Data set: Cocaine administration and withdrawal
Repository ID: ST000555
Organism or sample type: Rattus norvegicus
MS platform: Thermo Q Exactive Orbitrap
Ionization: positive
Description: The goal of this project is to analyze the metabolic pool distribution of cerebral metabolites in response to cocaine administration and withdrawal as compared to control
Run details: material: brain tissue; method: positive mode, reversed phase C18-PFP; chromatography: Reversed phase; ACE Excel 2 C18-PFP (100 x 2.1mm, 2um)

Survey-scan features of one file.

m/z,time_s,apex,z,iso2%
435.8,152,1.3e5,-,-
487.3,152,4.5e4,-,-
329.2,152,3.6e4,-,-
746.8,152,3.5e4,-,-
746.3,152,4.3e4,-,-
179.1,153,4.5e4,-,-
295.3,153,4.4e4,-,-
486.2,153,4.1e4,-,-
442.3,153,4.1e4,-,-
797.3,153,7.9e4,1,-
402.4,153,5.7e4,-,-
519.6,153,5.0e4,-,-
414.1,154,1.1e5,-,-
361.1,154,1.0e5,-,-
648.4,154,6.8e4,-,-
192.2,154,5.3e4,-,-
736.5,154,4.6e4,1,-
280.3,154,3.9e4,-,-
438.8,154,3.4e4,-,-
284.2,154,3.3e4,-,-
366.1,154,3.1e4,-,-
552.7,154,1.4e5,1,-
358.0,154,1.1e5,-,-
447.0,154,1.0e5,-,-
258.0,154,1.0e5,-,-
364.1,154,9.1e4,-,-
300.0,154,8.8e4,-,-
363.3,154,8.0e4,-,-
433.4,154,7.8e4,1,-
448.6,154,6.8e4,1,-
559.1,154,6.1e4,-,-
152.2,154,5.8e4,-,-
557.7,154,5.8e4,-,-
259.1,154,5.6e4,-,-
662.7,154,4.9e4,1,-
649.0,154,4.9e4,-,-
362.4,154,4.7e4,-,-
381.2,154,4.3e4,-,-
286.1,154,4.0e4,-,-
533.8,154,3.7e4,-,-
389.1,154,3.2e4,-,-
574.9,155,1.5e5,1,-
375.0,155,1.4e5,1,23
167.1,155,1.2e5,-,-
572.0,155,1.0e5,-,-
774.4,155,7.5e4,-,-
573.1,155,7.4e4,-,-
597.2,155,7.2e4,-,-
577.0,155,7.2e4,-,-
351.0,155,6.0e4,-,-
578.0,155,6.0e4,-,-
584.1,155,5.6e4,-,-
583.0,155,5.5e4,-,-
585.1,155,5.3e4,-,-
579.1,155,5.3e4,-,-
516.6,155,5.1e4,-,-
299.3,155,4.9e4,-,-
728.6,155,4.6e4,-,-
558.6,155,4.1e4,-,-
721.6,155,4.1e4,1,-
545.7,155,3.9e4,1,-
285.2,155,3.8e4,-,-
437.1,155,3.8e4,-,-
334.3,155,3.7e4,-,-
563.1,155,3.6e4,-,-
612.2,155,3.5e4,-,-
676.1,155,3.4e4,-,-
843.2,155,3.3e4,-,-
536.1,155,1.3e5,1,22
589.7,155,8.3e4,-,-
302.1,155,7.8e4,-,-
599.0,155,7.7e4,1,-
581.9,155,5.1e4,-,-
560.9,155,4.9e4,-,-
724.7,155,4.7e4,-,-
643.9,155,4.5e4,-,-
736.8,155,4.1e4,-,-
770.4,155,3.7e4,-,-
601.1,155,3.7e4,-,-
405.1,155,3.7e4,-,-
685.5,155,3.5e4,-,-
602.3,155,3.3e4,-,-
564.8,155,3.2e4,-,-
110.2,156,1.3e5,1,-
316.0,156,1.1e5,1,-
390.2,156,1.0e5,-,-
301.9,156,8.1e4,-,-
373.2,156,6.8e4,1,-
445.9,156,6.2e4,-,-
591.0,156,6.2e4,-,-
273.3,156,5.7e4,-,-
600.6,156,5.5e4,-,-
724.0,156,5.2e4,-,-
245.1,156,4.8e4,-,-
622.8,156,4.8e4,1,-
384.2,156,4.7e4,-,-
611.2,156,4.3e4,-,-
658.0,156,3.7e4,-,-
406.1,156,3.5e4,-,-
606.0,156,1.1e5,1,-
444.9,156,1.1e5,-,-
591.9,156,5.5e4,-,-
656.7,156,4.7e4,-,-
642.8,156,4.4e4,-,-
652.6,156,4.2e4,-,-
89.3,156,4.1e4,-,-
407.2,156,3.9e4,-,-
318.2,156,3.6e4,-,-
384.8,156,3.5e4,-,-
609.2,156,3.4e4,-,-
265.3,156,3.3e4,-,-
341.4,156,4.2e4,-,-
315.4,156,3.4e4,-,-
666.0,156,3.4e4,-,-
768.2,156,3.2e4,1,-
217.1,157,1.0e5,-,-
531.5,157,6.6e4,1,-
707.7,157,4.3e4,1,-
399.1,157,9.4e4,-,-
524.0,157,5.7e4,-,-
305.3,157,4.4e4,-,-
319.3,157,3.8e4,-,-
908.5,157,3.5e4,-,-
161.2,157,3.4e4,-,-
947.5,157,1.3e5,1,-
195.1,157,9.2e4,-,-
756.1,157,7.6e4,-,-
607.3,157,6.7e4,-,-
486.0,157,6.5e4,1,-
444.1,157,5.2e4,-,-
481.1,157,4.6e4,-,-
182.0,157,4.3e4,-,-
445.3,157,3.9e4,-,-
218.1,157,3.4e4,-,-
720.7,157,3.2e4,-,-
242.4,158,5.9e4,-,-
710.5,158,4.1e4,-,-
809.2,158,3.5e4,-,-
415.1,158,6.9e4,-,-
663.3,158,6.7e4,1,-
607.9,158,5.5e4,-,-
359.4,158,4.6e4,-,-
424.3,158,4.4e4,-,-
558.1,158,3.4e4,-,-
414.0,159,7.4e4,-,-
158.2,159,3.5e4,-,-
400.0,159,1.4e5,-,-
195.9,159,1.1e5,-,-
802.7,159,4.8e4,-,-
312.3,159,3.9e4,-,-
816.8,159,3.7e4,-,-
333.1,159,3.7e4,-,-
514.9,159,3.7e4,1,-
569.5,160,9.5e4,-,-
720.2,160,6.2e4,-,-
311.3,160,5.8e4,-,-
900.1,160,5.1e4,-,-
872.2,160,4.4e4,-,-
327.3,160,3.9e4,-,-
775.3,160,3.8e4,-,-
775.9,160,3.7e4,-,-
181.1,160,1.0e5,-,-
725.1,160,7.4e4,1,-
580.1,160,6.5e4,1,-
690.8,160,5.4e4,-,-
766.5,160,4.0e4,-,-
588.0,160,3.8e4,-,-
523.4,160,3.6e4,-,-
966.6,160,3.3e4,-,-
834.6,160,1.0e5,-,-
295.2,160,1.0e5,1,-
557.6,160,3.4e4,-,-
552.9,160,3.3e4,-,-
966.0,160,3.2e4,-,-
920.8,160,3.2e4,-,-
568.7,161,7.1e4,-,-
468.6,161,4.2e4,-,-
209.2,161,3.6e4,-,-
623.0,161,3.3e4,-,-
526.5,161,6.8e4,1,-
784.4,161,5.4e4,-,-
834.9,161,1.1e5,1,-
757.0,161,6.8e4,1,-
375.2,161,4.0e4,-,-
765.5,162,6.7e4,-,-
529.8,162,4.1e4,-,-
903.5,162,3.4e4,-,-
751.4,162,6.1e4,-,-
403.2,162,5.8e4,-,-
267.2,162,4.9e4,-,-
273.2,162,4.3e4,-,-
565.4,162,4.0e4,-,-
539.7,162,3.6e4,-,-
651.1,163,1.1e5,-,-
718.6,163,4.1e4,-,-
674.2,163,3.9e4,-,-
177.1,163,3.9e4,-,-
262.1,163,3.8e4,-,-
752.0,163,3.8e4,-,-
820.8,163,4.4e4,-,-
429.7,163,4.1e4,-,-
302.3,163,1.3e5,1,-
598.0,163,1.2e5,-,-
212.2,163,6.3e4,-,-
344.1,163,5.3e4,-,-
644.2,163,5.0e4,-,-
449.9,163,4.7e4,-,-
699.1,164,1.3e5,-,-
243.2,164,8.4e4,-,-
313.1,164,5.5e4,-,-
232.1,164,5.5e4,-,-
259.4,164,4.1e4,-,-
783.5,164,3.5e4,-,-
231.1,164,1.2e5,-,-
397.9,164,1.1e5,-,-
939.6,164,1.1e5,-,-
932.2,164,1.1e5,-,-
722.4,164,9.0e4,1,-
859.6,164,7.7e4,-,-
528.9,164,7.1e4,-,-
346.0,164,6.4e4,-,-
896.2,164,6.1e4,1,-
330.0,164,4.9e4,-,-
416.2,164,4.6e4,-,-
345.1,164,4.3e4,-,-
825.8,164,4.2e4,-,-
384.2,164,3.8e4,-,-
124.2,164,3.8e4,-,-
720.5,164,3.7e4,-,-
607.8,164,3.1e4,-,-
343.8,165,1.3e5,-,-
347.8,165,1.1e5,-,-
947.5,165,1.1e5,1,-
931.4,165,1.0e5,-,-
350.9,165,8.3e4,1,22
350.0,165,8.2e4,-,-
367.8,165,7.9e4,1,-
156.2,165,7.5e4,-,-
936.3,165,6.7e4,-,-
330.9,165,6.2e4,-,-
290.0,165,6.0e4,-,-
348.7,165,5.9e4,-,-
805.2,165,4.8e4,-,-
891.2,165,4.6e4,-,-
851.5,165,4.6e4,1,-
973.1,165,4.5e4,-,-
709.8,165,4.4e4,-,-
783.8,165,4.3e4,-,-
461.9,165,4.2e4,-,-
383.8,165,3.9e4,-,-
317.1,165,3.3e4,-,-
387.0,165,3.2e4,-,-
705.0,165,1.0e5,-,-
939.3,165,8.3e4,1,-
288.1,165,6.6e4,-,-
260.0,165,6.5e4,-,-
434.8,165,6.1e4,-,-
369.7,165,4.8e4,-,-
989.5,165,3.9e4,-,-
703.8,165,3.9e4,-,-
470.0,165,3.4e4,-,-
514.0,165,3.1e4,-,-
559.5,165,1.3e5,1,-
865.6,165,1.0e5,1,-
712.8,165,4.9e4,-,-
908.5,165,4.2e4,-,-
940.8,165,4.1e4,-,-
744.2,165,3.6e4,-,-
438.0,166,1.3e5,-,-
723.9,166,8.3e4,-,-
658.3,166,5.4e4,-,-
527.2,166,5.3e4,1,-
662.2,166,4.6e4,-,-
864.4,166,4.6e4,-,-
959.0,166,3.9e4,-,-
665.6,166,3.8e4,-,-
793.8,166,3.7e4,-,-
956.2,166,3.4e4,-,-
576.8,166,3.2e4,-,-
543.4,166,1.1e5,-,-
648.0,166,8.8e4,-,-
672.2,166,7.3e4,-,-
561.8,166,6.0e4,-,-
696.8,166,5.4e4,-,-
690.6,166,4.9e4,-,-
863.6,166,4.7e4,-,-
882.4,166,4.6e4,-,-
504.6,166,4.5e4,-,-
907.2,166,3.2e4,-,-
785.6,166,3.2e4,-,-
555.1,167,8.1e4,-,-
834.5,167,6.6e4,-,-
845.9,167,6.3e4,-,-
407.3,167,6.1e4,-,-
708.0,167,5.8e4,-,-
531.6,167,5.6e4,-,-
915.6,167,4.3e4,-,-
837.3,167,4.2e4,-,-
986.5,167,4.1e4,-,-
691.5,167,4.0e4,-,-
892.6,167,3.8e4,-,-
560.8,167,3.6e4,-,-
685.0,167,3.5e4,-,-
541.1,167,3.3e4,-,-
757.0,167,3.2e4,-,-
495.5,167,1.5e5,1,10
677.5,167,7.7e4,-,-
840.7,167,6.9e4,-,-
815.4,167,5.4e4,-,-
836.8,167,5.1e4,1,-
618.4,167,4.0e4,-,-
841.2,167,3.5e4,-,-
725.9,167,3.3e4,1,-
660.3,167,9.5e4,1,-
95.7,167,7.4e4,-,-
716.5,167,5.3e4,-,-
373.1,167,4.9e4,-,-
755.3,167,4.7e4,1,-
595.6,167,3.9e4,-,-
564.5,167,3.1e4,-,-
332.2,168,4.2e4,-,-
334.2,168,3.6e4,-,-
144.3,168,3.4e4,-,-
780.0,168,3.1e4,-,-
238.1,168,1.5e5,1,-
301.3,168,6.5e4,-,-
537.2,168,5.6e4,-,-
240.2,168,5.2e4,-,-
742.9,168,5.0e4,-,-
551.0,168,5.0e4,-,-
267.2,168,4.0e4,-,-
323.3,168,3.6e4,-,-
248.1,169,8.4e4,-,-
619.7,169,6.0e4,-,-
161.1,169,5.6e4,-,-
928.5,169,5.4e4,-,-
538.2,169,4.2e4,-,-
612.9,169,9.4e4,1,-
178.1,169,8.7e4,-,-
451.2,169,8.2e4,-,-
493.5,169,6.7e4,-,-
751.7,169,6.7e4,1,-
624.9,169,4.1e4,-,-
742.2,169,4.0e4,-,-
731.2,169,3.6e4,-,-
655.4,169,1.5e5,-,-
751.0,169,1.1e5,-,-
536.1,169,9.2e4,-,-
492.1,169,8.5e4,-,-
714.6,169,7.0e4,-,-
882.8,169,6.9e4,-,-
629.8,169,5.3e4,-,-
393.4,169,4.8e4,-,-
898.2,169,4.5e4,-,-
804.4,169,4.4e4,-,-
371.2,169,4.0e4,-,-
988.9,169,3.7e4,-,-
848.9,169,3.6e4,-,-
782.6,169,3.2e4,-,-
521.9,170,9.5e4,1,-
149.1,170,8.8e4,-,-
630.1,170,6.1e4,-,-
872.7,170,5.9e4,-,-
257.2,170,5.6e4,-,-
454.4,170,4.8e4,-,-
765.6,170,4.8e4,1,-
990.2,170,4.5e4,-,-
493.9,170,4.3e4,-,-
321.3,170,4.3e4,-,-
802.8,170,3.5e4,-,-
600.7,170,3.2e4,-,-
969.7,170,1.2e5,-,-
869.1,170,8.7e4,1,-
545.9,170,8.2e4,-,-
733.2,170,7.8e4,-,-
665.3,170,7.5e4,-,-
716.2,170,5.9e4,1,-
803.6,170,5.2e4,-,-
909.3,170,4.1e4,-,-
429.0,170,3.4e4,-,-
573.7,170,3.4e4,-,-
733.4,171,1.4e5,1,-
727.3,171,1.4e5,1,-
574.6,171,1.3e5,-,-
768.3,171,9.6e4,-,-
897.5,171,6.6e4,-,-
340.3,171,5.2e4,-,-
430.3,171,4.5e4,-,-
614.8,171,4.2e4,-,-
686.7,171,4.2e4,-,-
486.3,171,4.1e4,1,-
750.7,171,3.9e4,-,-
813.4,171,3.7e4,-,-
748.3,171,3.6e4,-,-
696.7,171,3.3e4,-,-
698.3,171,1.4e5,-,-
524.3,171,1.0e5,-,-
768.7,171,8.3e4,-,-
440.5,171,6.5e4,-,-
610.2,171,6.5e4,1,-
